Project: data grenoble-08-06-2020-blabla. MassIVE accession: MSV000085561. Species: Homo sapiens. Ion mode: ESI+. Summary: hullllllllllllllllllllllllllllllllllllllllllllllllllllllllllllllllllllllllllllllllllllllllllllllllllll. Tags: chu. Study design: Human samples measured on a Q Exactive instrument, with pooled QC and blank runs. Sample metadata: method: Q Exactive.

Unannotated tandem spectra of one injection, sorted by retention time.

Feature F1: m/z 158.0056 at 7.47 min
78.999		0.12
97.010		0.42
106.994		0.26
120.026		0.05
125.005		1.00
130.010		0.05
148.021		0.13

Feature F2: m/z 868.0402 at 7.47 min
58.067		0.32
72.083		0.65
195.092		0.05
250.066		0.08
258.929		0.05
315.988		0.09
372.827		0.16
503.879		0.06
630.979		0.08
868.040		1.00

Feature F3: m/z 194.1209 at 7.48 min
58.067		0.17
82.935		0.02
107.051		0.07
111.971		0.03
135.046		0.66
138.068		0.03
141.973		0.06
149.062		0.02
170.976		0.07
194.121		1.00

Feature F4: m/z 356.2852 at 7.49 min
55.056		0.06
60.083		0.10
69.072		0.07
83.088		0.06
85.030		1.00
97.103		0.07
356.285		0.97

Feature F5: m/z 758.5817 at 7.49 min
60.083		0.08
71.075		0.04
86.098		0.37
98.986		0.03
125.002		0.24
184.076		1.00
758.581		0.64

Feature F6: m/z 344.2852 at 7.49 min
60.083		0.10
85.030		1.00
285.211		0.03
344.285		0.68

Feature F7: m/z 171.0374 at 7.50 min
72.046		0.46
78.999		0.14
83.088		0.12
89.073		0.52
97.010		0.88
120.026		0.46
130.010		0.38
148.021		1.00
148.980		0.19
171.037		0.10

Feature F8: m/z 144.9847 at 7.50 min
53.040		0.06
62.931		0.27
71.051		0.21
81.035		0.08
93.039		0.08
99.046		0.82
121.968		1.00
122.021		0.08
127.041		0.28
144.985		0.16

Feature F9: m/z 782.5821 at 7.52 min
60.083		0.09
71.075		0.04
86.098		0.38
98.986		0.03
125.002		0.25
184.076		1.00
782.582		0.62

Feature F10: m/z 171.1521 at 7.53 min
72.046		0.48
78.999		0.16
83.087		0.11
89.073		0.54
97.010		0.86
120.026		0.50
130.010		0.38
148.021		1.00
148.979		0.35
171.152		0.79

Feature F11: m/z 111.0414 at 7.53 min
68.051		0.04
78.001		0.04
79.001		0.05
83.062		0.05
87.006		0.44
88.006		1.00
96.011		0.09
97.012		0.70
99.015		0.13
106.017		0.09

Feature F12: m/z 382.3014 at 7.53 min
60.083		0.12
69.072		0.32
81.072		0.04
83.087		0.05
85.030		0.58
95.087		0.03
109.103		0.08
123.119		0.07
346.016		0.03
382.301		1.00
